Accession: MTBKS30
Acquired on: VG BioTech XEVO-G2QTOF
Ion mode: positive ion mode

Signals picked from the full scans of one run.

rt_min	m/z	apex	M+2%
13.24	184.962	2.0e2	-
13.25	96.960	3.8e2	-
13.25	128.970	1.8e2	-
13.25	98.984	1.2e2	-
13.26	143.962	3.7e2	-
13.26	145.928	3.0e2	-
13.26	303.883	1.6e2	-
13.26	142.988	1.6e2	-
13.26	210.926	1.5e2	-
13.26	193.925	2.4e2	-
13.26	145.953	2.4e2	-
13.26	172.993	1.4e2	-
13.26	187.955	1.3e2	-
13.27	241.882	3.0e2	-
13.27	161.968	1.2e2	-
13.28	98.511	2.4e2	-
13.29	186.981	3.3e2	-
13.29	141.982	1.4e2	-
13.30	112.955	1.8e2	-
13.30	111.984	1.4e2	-
13.34	172.979	1.4e2	-
13.35	147.931	1.4e2	-
13.35	114.966	1.4e2	-
13.36	89.506	2.6e2	-
13.36	275.890	2.5e2	-
13.36	183.985	2.2e2	-
13.36	107.951	1.8e2	-
13.37	258.886	4.0e2	-
13.37	169.973	3.5e2	-
13.37	142.957	3.1e2	-
13.37	111.968	1.7e2	-
13.37	169.998	1.6e2	-
13.38	154.992	3.1e2	-
13.38	148.978	1.2e2	-
13.39	130.006	2.1e2	-
13.40	130.012	1.4e2	-
13.41	208.943	1.3e2	-
13.43	145.927	2.4e2	-
13.43	193.927	1.5e2	-
13.43	184.964	1.3e2	-
13.45	156.969	2.0e2	-
13.45	161.971	1.8e2	-
13.45	107.951	1.6e2	-
13.45	200.973	1.2e2	-
13.48	276.896	1.4e2	-
13.48	171.151	1.2e2	-
13.49	154.989	2.8e2	-
13.49	199.988	1.9e2	-
13.50	186.985	1.7e2	-
13.50	89.940	1.7e2	-
13.50	164.944	1.6e2	-
13.51	303.887	1.3e2	-
13.51	149.930	1.2e2	-
13.52	139.966	4.0e2	-
13.52	146.940	2.1e2	-
13.52	131.967	1.6e2	-
13.52	180.988	1.2e2	-
13.52	112.952	1.2e2	-
13.53	193.929	1.6e2	-
13.54	171.999	1.4e2	-
13.54	114.967	1.4e2	-
13.54	263.866	1.3e2	-
13.54	262.858	1.2e2	-
13.55	117.935	3.7e2	-
13.55	258.884	2.5e2	-
13.55	136.954	2.2e2	-
13.55	154.994	1.6e2	-
13.55	263.863	1.4e2	-
13.57	164.948	2.1e2	-
13.57	130.008	2.4e2	-
13.57	287.887	1.4e2	-
13.58	164.945	2.3e2	-
13.58	161.972	1.7e2	-
13.58	202.950	1.5e2	-
13.58	129.952	1.2e2	-
13.61	142.964	3.5e2	-
13.61	111.020	2.5e2	-
13.62	131.929	1.4e2	-
13.62	96.959	2.2e2	-
13.63	142.955	1.9e2	-
13.63	125.963	1.6e2	-
13.64	241.882	2.6e2	-
13.64	100.933	1.6e2	-
13.64	187.962	2.9e2	-
13.64	107.949	2.8e2	-
13.64	154.965	2.4e2	-
13.64	183.985	1.7e2	-
13.67	182.961	2.7e2	-
13.67	193.929	1.6e2	-
13.68	107.951	3.7e2	-
13.68	258.887	2.6e2	-
13.68	145.930	4.7e2	-
13.68	158.001	2.5e2	-
13.68	161.968	2.4e2	-
13.68	186.981	2.1e2	-
13.69	258.891	2.6e2	-
13.69	100.930	1.6e2	-
13.69	130.010	1.4e2	-
13.69	142.956	4.3e2	-
13.70	154.990	1.7e2	-
